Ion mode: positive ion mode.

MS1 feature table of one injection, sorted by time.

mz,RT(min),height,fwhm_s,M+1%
263.237,15.00,4.1e1,3,-
536.512,15.00,3.6e1,3,-
480.434,15.00,2.2e1,4,-
156.989,15.00,2.1e1,5,-
602.551,15.00,1.8e1,4,-
256.918,15.00,1.6e1,6,-
580.209,15.01,6.2e1,17,-
338.173,15.01,5.2e1,5,-
618.588,15.01,2.6e1,4,-
492.455,15.01,2.2e1,7,-
498.504,15.01,2.1e1,5,-
1023.489,15.01,1.9e1,8,-
553.551,15.01,1.6e1,4,-
506.475,15.02,2.4e1,8,-
338.337,15.02,2.1e1,6,-
344.003,15.02,2.0e1,6,-
207.018,15.02,1.8e1,8,-
660.634,15.02,1.6e1,4,-
336.322,15.03,7.9e1,5,-
145.955,15.03,4.9e1,12,-
540.202,15.03,3.6e1,10,-
337.325,15.03,3.4e1,6,-
562.527,15.03,3.1e1,12,-
687.119,15.03,2.6e1,9,-
544.198,15.03,2.5e1,4,-
610.625,15.03,1.9e1,5,-
311.256,15.03,1.7e1,4,-
510.488,15.04,3.2e1,3,-
574.521,15.04,2.2e1,2,-
336.326,15.04,6.8e1,10,-
186.983,15.04,6.4e1,3,-
538.533,15.04,3.3e1,6,-
496.489,15.04,3.0e1,6,-
137.967,15.04,2.4e1,12,-
636.650,15.04,1.7e1,8,-
969.568,15.06,3.7e1,4,-
606.603,15.06,2.9e1,7,-
643.136,15.06,2.2e1,6,-
648.647,15.06,2.2e1,8,-
144.985,15.07,5.4e1,12,-
284.907,15.07,4.5e1,8,-
609.243,15.07,3.5e1,4,-
146.986,15.07,2.5e1,6,-
644.611,15.07,1.9e1,4,-
508.268,15.08,6.2e1,11,-
142.990,15.08,4.9e1,20,-
102.506,15.08,1.8e1,12,-
117.961,15.09,3.4e1,24,-
532.478,15.09,2.6e1,4,-
537.516,15.09,2.2e1,9,-
572.496,15.09,1.8e1,6,-
271.097,15.09,1.5e1,7,-
101.508,15.09,5.5e1,41,-
304.969,15.09,3.7e1,3,-
548.519,15.09,3.5e1,14,-
580.584,15.09,3.1e1,5,-
494.463,15.09,3.0e1,8,-
588.543,15.09,2.6e1,7,-
509.487,15.09,2.0e1,6,-
537.505,15.09,1.9e1,9,-
137.961,15.09,1.5e1,6,-
546.487,15.10,2.7e1,6,-
244.888,15.10,2.1e1,6,-
291.267,15.11,6.4e1,5,-
522.496,15.11,4.8e1,13,-
641.135,15.11,4.3e1,9,-
505.249,15.11,3.0e1,4,-
498.498,15.11,2.5e1,5,-
582.586,15.11,2.4e1,7,-
608.616,15.11,2.4e1,4,-
103.954,15.11,1.5e1,6,-
100.959,15.12,3.3e1,10,-
270.275,15.12,2.1e1,4,-
715.192,15.12,2.1e1,6,-
535.500,15.12,1.8e1,3,-
537.203,15.12,1.7e1,6,-
124.964,15.12,1.7e1,5,-
547.487,15.12,1.6e1,6,-
110.518,15.12,1.6e1,6,-
550.531,15.13,3.6e1,10,-
616.590,15.13,2.5e1,4,-
596.605,15.13,2.5e1,5,-
509.479,15.13,2.3e1,4,-
558.494,15.13,2.0e1,5,-
595.594,15.13,1.7e1,6,-
494.818,15.14,3.1e1,7,-
650.652,15.14,2.0e1,4,-
224.987,15.14,1.7e1,3,-
456.452,15.14,1.7e1,4,-
314.278,15.15,8.2e1,10,-
590.555,15.15,3.5e1,10,-
614.573,15.15,1.9e1,12,-
115.965,15.15,7.8e1,41,-
186.980,15.15,6.9e1,33,-
241.887,15.15,4.9e1,12,-
498.513,15.15,2.4e1,4,-
565.543,15.15,2.1e1,5,-
662.652,15.15,2.0e1,9,-
610.627,15.15,1.8e1,6,-
113.966,15.16,5.3e1,27,-
466.402,15.16,1.9e1,3,-
689.105,15.16,1.6e1,5,-
576.555,15.17,4.2e1,8,-
183.965,15.17,2.1e1,5,-
561.520,15.17,2.0e1,5,-
643.112,15.17,2.0e1,3,-
111.276,15.17,1.9e1,22,-
581.573,15.17,1.7e1,5,-
156.993,15.18,2.8e1,14,-
163.992,15.18,1.9e1,8,-
684.155,15.18,1.8e1,6,-
110.018,15.19,8.4e1,66,-
165.992,15.19,6.2e1,4,-
594.591,15.19,4.4e1,4,-
496.481,15.19,2.9e1,6,-
113.516,15.19,1.9e1,6,-
605.579,15.19,1.5e1,6,-
100.012,15.20,7.8e1,45,-
284.912,15.20,5.8e1,20,-
624.643,15.20,2.3e1,6,-
553.556,15.20,1.7e1,7,-
102.508,15.20,1.6e1,10,-
165.989,15.20,5.6e1,24,-
101.010,15.20,4.8e1,33,-
540.543,15.20,4.1e1,5,-
146.980,15.20,3.7e1,9,-
480.438,15.20,2.5e1,6,-
453.783,15.21,4.5e1,30,-
241.890,15.21,4.1e1,4,-
564.547,15.21,4.0e1,11,-
338.335,15.21,2.8e1,7,-
100.956,15.21,2.3e1,8,-
246.877,15.21,1.8e1,5,-
145.957,15.22,6.7e1,25,-
510.498,15.22,5.7e1,6,-
114.016,15.22,3.4e1,20,-
641.121,15.22,2.6e1,6,-
586.530,15.22,2.3e1,4,-
552.541,15.23,3.8e1,10,-
532.479,15.23,2.9e1,7,-
282.911,15.23,1.7e1,7,-
550.529,15.24,4.9e1,3,-
286.903,15.24,3.4e1,4,-
526.534,15.24,3.1e1,10,-
256.910,15.24,2.8e1,7,-
634.626,15.24,2.5e1,3,-
581.211,15.24,2.2e1,4,-
144.981,15.25,6.8e1,15,-
284.909,15.25,5.0e1,6,-
618.597,15.25,3.0e1,5,-
313.907,15.25,2.9e1,4,-
568.581,15.25,2.9e1,4,-
646.630,15.25,2.4e1,6,-
590.553,15.26,3.4e1,4,-
178.989,15.26,2.6e1,13,-
648.644,15.26,2.4e1,5,-
549.513,15.26,1.8e1,3,-
535.493,15.26,1.7e1,4,-
592.577,15.26,4.8e1,10,-
494.806,15.26,3.3e1,11,-
492.454,15.26,1.7e1,9,-
522.505,15.27,5.0e1,13,41
566.551,15.27,3.7e1,5,-
580.584,15.27,3.1e1,2,-
574.542,15.27,2.7e1,5,-
167.987,15.27,2.4e1,14,-
244.891,15.27,2.1e1,4,-
113.968,15.28,5.4e1,5,-
467.282,15.28,4.1e1,5,-
572.512,15.28,2.7e1,4,-
537.521,15.28,2.5e1,5,-
617.569,15.28,1.9e1,4,-
125.971,15.28,1.7e1,7,-
124.962,15.28,1.6e1,6,-
674.658,15.28,1.6e1,6,-
534.498,15.29,3.7e1,8,-
610.622,15.29,3.2e1,8,-
588.545,15.29,2.9e1,4,-
634.638,15.29,2.9e1,8,-
561.527,15.29,2.3e1,5,-
509.491,15.29,2.2e1,8,-
662.652,15.29,2.2e1,4,-
182.186,15.29,1.9e1,5,-
562.525,15.30,4.2e1,9,-
596.610,15.30,3.8e1,5,-
520.478,15.30,3.5e1,8,-
482.456,15.30,3.2e1,7,-
505.245,15.30,2.7e1,10,-
156.989,15.30,2.5e1,6,-
567.579,15.30,2.5e1,4,-
393.207,15.31,6.5e1,4,-
543.200,15.31,3.1e1,3,-
609.600,15.31,2.3e1,4,-
686.636,15.31,1.7e1,7,-
537.145,15.31,4.2e1,3,-
137.963,15.31,2.9e1,11,-
374.097,15.31,2.0e1,3,-
138.978,15.32,5.3e1,37,-
584.205,15.32,4.7e1,5,-
562.538,15.32,4.7e1,4,-
